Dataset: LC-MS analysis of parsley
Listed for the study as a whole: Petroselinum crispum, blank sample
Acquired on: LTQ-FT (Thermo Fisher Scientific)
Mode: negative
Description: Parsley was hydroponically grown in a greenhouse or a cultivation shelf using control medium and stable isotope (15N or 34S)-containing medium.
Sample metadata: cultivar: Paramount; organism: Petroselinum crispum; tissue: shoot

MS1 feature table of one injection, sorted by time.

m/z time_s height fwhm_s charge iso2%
690.6321 758 2.4e4 25 - -
736.6716 758 2.3e4 12 - -
377.0859 758 2.2e4 19 - -
209.0670 758 2.0e4 16 - -
593.1572 758 1.9e4 14 - -
552.5044 758 1.8e4 21 - -
480.4401 758 1.8e4 25 - -
1173.3796 760 8.7e4 12 1 22
1215.3887 760 7.5e4 10 1 21
1021.3323 760 5.0e4 14 1 -
1105.3069 760 4.8e4 14 1 20
713.2361 760 4.2e4 12 1 -
526.2024 760 3.3e4 10 - -
650.0163 760 3.0e4 14 - -
1083.3476 760 2.6e4 14 1 -
480.4477 760 2.3e4 8 - -
1414.4588 760 2.2e4 8 - -
580.1816 760 2.2e4 19 - -
552.5148 760 1.9e4 8 - -
1143.3695 760 1.7e4 10 - -
603.1251 762 4.9e4 19 1 -
1013.3419 762 3.8e4 14 - -
1171.2800 762 3.7e4 8 1 -
581.5983 762 3.5e4 21 - -
526.2086 762 3.1e4 14 - -
1011.3253 762 2.9e4 12 1 -
1381.2415 762 2.4e4 14 - -
480.4530 762 2.1e4 13 - -
690.6454 762 2.0e4 19 - -
376.1098 764 7.7e4 6 - -
748.2362 764 7.5e4 15 1 -
165.0409 764 6.4e4 14 1 -
750.2517 764 4.5e4 15 1 -
770.1607 764 4.2e4 13 1 -
880.2789 764 4.0e4 15 1 -
581.6095 764 3.0e4 8 - -
480.4609 764 2.2e4 10 - -
1009.2257 764 2.1e4 21 - -
683.2361 764 1.9e4 10 - -
736.7013 764 1.9e4 10 - -
242.0522 764 1.9e4 19 - -
667.1091 766 9.0e4 17 1 -
1011.2410 766 3.1e4 13 1 -
517.1639 766 2.7e4 32 1 -
861.2956 766 2.1e4 19 1 -
812.1716 766 2.1e4 19 - -
842.1826 766 2.0e4 10 - -
479.1621 768 1.0e5 15 1 -
720.2412 768 2.7e4 15 1 -
507.0724 768 2.3e4 15 - -
521.1729 770 5.0e4 20 1 -
718.2260 770 4.2e4 20 1 -
652.1346 770 1.9e4 13 1 -
449.1517 773 2.0e4 15 - -
1250.4188 775 5.2e4 11 1 -
811.2360 775 3.5e4 15 1 -
878.2628 775 2.3e4 9 1 -
519.1571 777 7.5e4 11 1 -
650.1192 777 3.8e4 13 - -
688.2155 777 2.5e4 11 1 -
447.1360 777 2.0e4 11 - -
346.0995 777 1.9e4 11 - -
267.0725 777 1.8e4 13 - -
327.0936 777 1.7e4 11 - -
579.1782 779 1.1e5 32 - -
609.1891 779 9.4e4 11 1 -
847.1726 779 8.5e4 9 - -
616.2213 779 7.8e4 11 - -
505.0568 779 5.8e4 11 - -
439.0864 779 3.6e4 11 - -
992.2360 779 3.4e4 7 - -
921.2950 779 3.0e4 11 - -
859.2802 779 2.5e4 9 - -
861.2738 779 2.5e4 9 - -
274.1049 779 1.9e4 11 - -
819.2624 782 1.0e5 11 1 -
689.1905 782 7.3e4 8 - -
1031.3063 782 6.2e4 8 - -
781.2030 782 5.4e4 8 - -
958.3366 782 4.5e4 8 - -
535.1525 782 3.7e4 15 1 -
699.2208 782 3.7e4 11 - -
951.3051 782 3.4e4 8 1 -
1123.3183 782 2.4e4 6 - -
1062.3238 782 2.4e4 10 - -
1300.4564 782 1.8e4 6 - -
1161.3814 784 3.2e4 10 - -
672.2007 784 2.4e4 10 - -
526.2227 786 2.7e4 19 - -
1014.3168 786 2.4e4 10 - -
1088.2970 786 2.2e4 13 - -
613.9210 788 2.6e4 21 - -
387.1076 788 2.5e4 25 - -
736.7007 788 2.4e4 17 - -
690.6585 788 2.2e4 17 - -
387.1056 788 1.9e4 15 - -
1105.0366 788 1.8e4 15 - -
690.6346 790 2.1e4 21 - -
729.2099 792 8.5e4 21 - -
526.2119 792 3.1e4 29 - -
729.2615 792 1.9e4 19 1 -
387.1209 792 1.8e4 20 - -
379.0831 792 1.7e4 31 - -
341.1047 794 4.2e4 21 1 -
650.0222 794 2.9e4 15 - -
341.1032 794 2.8e4 15 1 -
1071.3032 794 2.7e4 21 1 -
145.8496 794 2.3e4 21 - -
736.6907 794 2.0e4 19 - -
377.0862 796 5.5e4 31 - -
727.2156 796 4.3e4 25 1 -
581.5900 796 3.5e4 23 - -
526.1989 796 3.4e4 15 - -
480.4462 796 2.2e4 25 - -
505.1418 796 1.9e4 15 - -
681.2107 796 1.8e4 28 1 -
1413.4676 798 3.0e4 21 1 -
552.5214 798 2.1e4 18 - -
426.1259 798 1.9e4 18 - -
207.0508 800 4.7e4 15 - -
768.2422 800 2.5e4 12 1 -
533.1368 800 2.3e4 16 1 -
686.2339 800 2.2e4 22 - -
207.0513 802 4.8e4 20 - -
733.2060 802 2.7e4 20 2 -
650.0467 804 3.1e4 18 - -
1245.3858 804 2.4e4 14 2 -
579.1783 804 2.0e4 16 - -
813.1927 804 1.8e4 8 - -
1233.4010 806 9.0e4 14 1 21
904.2646 806 5.1e4 14 2 -
1061.3197 806 4.9e4 9 - -
1075.3235 806 4.6e4 14 2 -
1074.3277 806 2.5e4 10 2 -
845.2778 806 2.3e4 17 1 -
908.2723 806 2.1e4 10 - -
431.1047 806 1.9e4 16 - -
773.2207 806 1.7e4 12 - -
551.1833 808 9.4e4 12 1 -
591.1780 808 7.6e4 12 1 -
933.2937 808 7.2e4 14 1 13
781.2032 808 6.3e4 14 1 -
191.0543 808 5.6e4 7 - -
441.0724 808 3.9e4 20 1 -
581.6210 808 3.4e4 18 - -
526.2296 808 3.1e4 18 - -
1123.3181 808 2.8e4 12 1 -
613.9341 808 2.7e4 18 - -
399.1147 808 2.7e4 14 - -
566.1578 808 2.5e4 14 - -
1275.4117 808 2.2e4 10 - -
903.2674 808 2.1e4 16 2 -
534.1642 808 2.1e4 12 - -
783.1873 810 4.3e4 14 1 -
1053.3366 810 3.5e4 12 1 -
781.1858 810 1.8e4 10 - -
442.0262 810 1.8e4 30 - -
1379.4572 812 7.0e4 10 1 26
531.1570 812 7.0e4 24 1 104
711.2206 812 3.9e4 12 1 -
581.5871 812 3.0e4 12 - -
526.1986 812 3.0e4 14 - -
565.1622 812 2.7e4 20 - -
480.4447 812 2.5e4 10 - -
613.8949 812 2.3e4 14 - -
1095.3450 812 2.2e4 8 - -
893.3020 812 2.2e4 14 1 -
713.2354 812 2.2e4 12 - -
943.2556 812 2.1e4 18 - -
209.0671 812 1.8e4 13 - -
503.1618 814 5.4e4 24 1 -
736.7034 814 3.2e4 26 - -
480.4519 814 2.9e4 14 - -
552.5168 814 2.6e4 16 - -
850.0384 814 2.2e4 34 - -
945.2388 814 2.1e4 12 - -
789.3225 814 1.7e4 39 - -
526.2090 816 5.3e4 12 - -
1267.3596 816 4.9e4 15 1 -
1105.0150 816 3.2e4 16 - -
603.1243 816 2.6e4 12 - -
442.0187 816 2.3e4 16 - -
383.1114 816 2.2e4 17 - -
693.2086 816 1.9e4 15 1 -
535.1878 816 1.8e4 33 - -
581.5978 818 6.0e4 16 - -
925.2431 818 5.5e4 19 1 -
650.0186 818 5.2e4 10 - -
613.9079 818 4.2e4 16 - -
480.4553 818 4.0e4 8 - -
736.6848 818 3.7e4 8 - -
690.6438 818 3.4e4 16 - -
850.0185 818 2.7e4 18 - -
409.2772 818 2.4e4 15 - -
381.1037 818 2.4e4 15 - -
502.2926 818 2.1e4 14 - -
1004.5710 818 2.1e4 16 - -
371.1196 818 1.9e4 18 - -
1105.3056 820 8.0e4 23 1 19
581.6108 820 5.3e4 19 - -
526.2210 820 5.0e4 28 - -
650.0342 820 5.0e4 15 - -
480.4642 820 3.9e4 13 - -
613.9217 820 3.7e4 37 - -
690.6597 820 3.6e4 28 - -
552.5313 820 3.1e4 32 - -
1007.3281 820 3.0e4 17 - -
526.2353 820 2.3e4 25 - -
1227.8138 820 2.3e4 26 - -
289.0331 820 2.1e4 17 - -
409.2877 820 1.9e4 15 - -
920.8736 820 1.9e4 26 - -
502.3020 820 1.9e4 34 - -
613.9307 822 4.1e4 17 - -
736.7217 822 3.7e4 7 - -
480.4699 822 3.4e4 19 - -
526.2419 822 2.3e4 9 - -
667.2295 822 2.2e4 15 - -
442.0299 822 2.1e4 15 - -
480.4776 822 2.0e4 15 - -
409.2942 822 2.0e4 6 - -
581.6359 822 1.9e4 15 - -
650.0652 822 1.9e4 9 - -
581.6194 824 5.3e4 19 - -
526.2280 824 5.1e4 21 - -
650.0422 824 4.9e4 15 - -
385.1261 824 3.9e4 17 - -
690.6692 824 3.6e4 17 - -
552.5380 824 2.8e4 17 - -
581.6283 824 2.7e4 13 - -
421.0755 826 8.1e4 21 1 -
723.2192 826 3.3e4 8 - -
439.0763 826 2.0e4 35 - -
371.1196 828 9.9e4 14 1 -
179.0558 828 7.8e4 12 - -
409.0755 828 3.7e4 10 - -
751.1903 828 3.6e4 10 - -
1093.3059 828 2.3e4 10 - -
179.0564 831 6.9e4 12 - -
612.1895 831 4.1e4 10 - -
863.2874 831 3.2e4 10 1 -
697.2398 831 2.8e4 8 - -
637.2192 831 2.7e4 8 - -
373.1353 831 2.5e4 34 - -
545.1721 831 2.1e4 14 - -
781.2016 833 5.8e4 8 1 -
401.1296 833 5.3e4 10 - -
489.1825 833 5.0e4 14 - -
439.0860 833 4.2e4 12 - -
653.2143 833 2.3e4 20 - -
387.1145 835 5.5e4 12 1 -
341.1092 835 4.2e4 14 - -
205.0355 835 1.9e4 16 - -
519.1930 835 1.8e4 10 - -
457.0965 837 8.9e4 8 - -
799.2111 837 6.9e4 8 - -
609.1882 837 6.6e4 10 1 -
433.1201 837 4.2e4 8 - -
526.2127 837 3.1e4 27 - -
650.0212 837 3.0e4 8 - -
267.0724 837 2.7e4 12 - -
383.0833 837 2.6e4 10 - -
690.6443 837 2.3e4 6 - -
523.1879 837 2.2e4 8 - -
1025.3399 837 2.2e4 12 1 -
736.6867 837 2.1e4 10 - -
537.2035 839 9.6e4 6 - -
563.1826 839 7.0e4 10 1 -
771.2408 839 6.0e4 8 - -
813.2508 839 4.4e4 8 1 -
857.2777 839 4.0e4 6 1 -
1219.4080 839 3.7e4 6 - -
603.1250 839 3.6e4 8 - -
353.1091 839 3.2e4 10 - -
625.2193 839 3.2e4 6 - -
601.1382 839 2.7e4 6 - -
1057.3559 839 2.6e4 6 - -
601.1308 839 2.6e4 12 - -
711.2184 839 1.8e4 10 - -
1109.3607 841 1.1e5 6 - -
947.3078 841 7.1e4 6 1 -
815.2669 841 6.4e4 12 - -
1107.3446 841 5.3e4 6 - -
1123.3403 841 5.2e4 8 - -
581.5835 841 4.7e4 12 - -
1147.3409 841 3.5e4 6 - -
526.1942 841 3.4e4 10 - -
547.1518 841 2.6e4 8 - -
649.9879 841 2.4e4 12 - -
985.2882 841 2.1e4 8 - -
613.8782 841 2.0e4 14 - -
639.2350 841 2.0e4 6 - -
480.4288 841 1.9e4 10 - -
943.2762 843 8.6e4 8 1 -
637.1829 843 7.0e4 23 1 -
838.1321 843 6.7e4 10 1 -
739.2138 843 5.9e4 12 1 -
649.1829 843 5.3e4 6 - -
737.2341 843 4.3e4 10 1 -
812.2393 843 3.6e4 10 - -
1225.3714 843 3.6e4 6 - -
209.0675 843 3.5e4 12 - -
635.2038 843 3.2e4 8 - -
473.1512 843 3.1e4 8 - -
941.2604 843 3.0e4 8 - -
871.2560 843 2.9e4 10 - -
945.2561 843 2.7e4 6 - -
780.2111 843 2.5e4 8 - -
346.0559 843 2.5e4 10 - -
443.1043 843 2.5e4 8 - -
663.1983 843 2.3e4 14 - -
1249.3714 843 2.0e4 8 - -
499.1303 843 1.8e4 8 - -
513.1097 845 5.9e4 10 - -
914.2711 845 5.8e4 8 1 -
957.2556 845 5.4e4 8 1 -
1014.1638 845 4.8e4 10 - -
437.1049 845 4.1e4 8 - -
526.1995 845 4.0e4 10 - -
928.2508 845 3.8e4 8 - -
613.1404 845 3.6e4 10 - -
309.0465 845 3.6e4 10 - -
981.2558 845 3.4e4 8 - -
522.0878 845 3.4e4 10 - -
765.1933 845 2.9e4 6 - -
736.6714 845 2.9e4 16 - -
952.2511 845 2.7e4 10 1 -
1104.9906 845 2.4e4 12 - -
561.1671 845 2.4e4 8 - -
644.1612 845 2.3e4 8 - -
912.2748 845 2.1e4 6 - -
777.1922 845 2.1e4 13 - -
295.1034 845 2.0e4 10 - -
779.1715 845 2.0e4 8 - -
693.1718 845 2.0e4 14 - -
850.0015 845 1.8e4 18 - -
133.0141 845 1.8e4 6 - -
603.1412 846 9.6e4 10 1 -
306.0766 846 8.0e4 10 - -
617.1203 846 7.4e4 8 1 4
484.1043 846 6.2e4 10 1 -
261.0730 846 5.4e4 12 - -
646.1566 846 4.8e4 8 - -
615.1559 846 4.0e4 8 - -
617.1512 846 3.9e4 8 - -
581.5912 846 3.9e4 14 - -
482.1085 846 3.8e4 10 - -
615.1360 846 3.8e4 10 - -
633.1879 846 3.1e4 8 1 -
613.9009 846 2.8e4 14 - -
427.1094 846 2.7e4 10 - -
480.4446 846 2.5e4 12 - -
442.0102 846 2.1e4 17 - -
750.1663 846 2.0e4 8 - -
736.1877 846 2.0e4 8 - -
737.1987 846 1.9e4 12 - -
637.2193 848 3.7e4 17 1 -
650.1877 848 3.3e4 19 - -
526.2057 848 2.3e4 20 - -
783.2028 851 1.8e4 19 - -
517.1409 853 6.7e4 25 1 -
607.1726 853 3.3e4 23 - -
581.6051 853 1.8e4 13 - -
689.1176 860 1.7e4 16 1 -
530.1726 862 2.6e4 14 1 -
203.0198 866 1.0e5 10 - -
387.1145 869 2.0e4 38 - -
374.9971 869 1.9e4 12 1 10
379.0519 874 3.1e4 32 - -
445.0025 879 9.9e4 22 1 6
649.0292 879 5.2e4 17 1 7
991.1449 879 2.6e4 20 1 -
787.1172 881 9.3e4 24 1 5
749.1614 881 3.5e4 22 1 9
707.1880 881 3.4e4 32 1 -
460.9659 881 1.9e4 20 - -
1129.2331 883 3.3e4 27 1 20
887.2505 888 8.5e4 34 1 -
203.0199 893 6.7e4 12 - -
925.2070 893 1.9e4 24 1 14
717.1127 893 1.8e4 44 1 -
515.1253 903 3.1e4 29 1 -
445.1199 903 2.7e4 32 1 -
441.0721 903 2.2e4 93 - -
517.1410 905 1.9e4 37 - -
533.1723 908 2.9e4 37 1 -
647.1075 908 2.0e4 27 1 -
817.2455 908 1.8e4 29 1 8
551.1830 910 1.9e4 32 1 -
387.1144 920 2.9e4 55 - -
875.2507 933 2.6e4 49 - -
191.0201 935 3.8e4 10 1 -
695.1881 935 2.8e4 52 1 -
191.0199 938 4.1e4 54 1 3
1105.2329 938 1.7e4 41 1 -
763.1173 941 7.5e4 44 1 5
650.9851 941 2.3e4 47 1 13
421.0025 943 9.5e4 47 1 6
191.0194 943 4.1e4 38 1 3
613.0294 943 2.4e4 39 - -
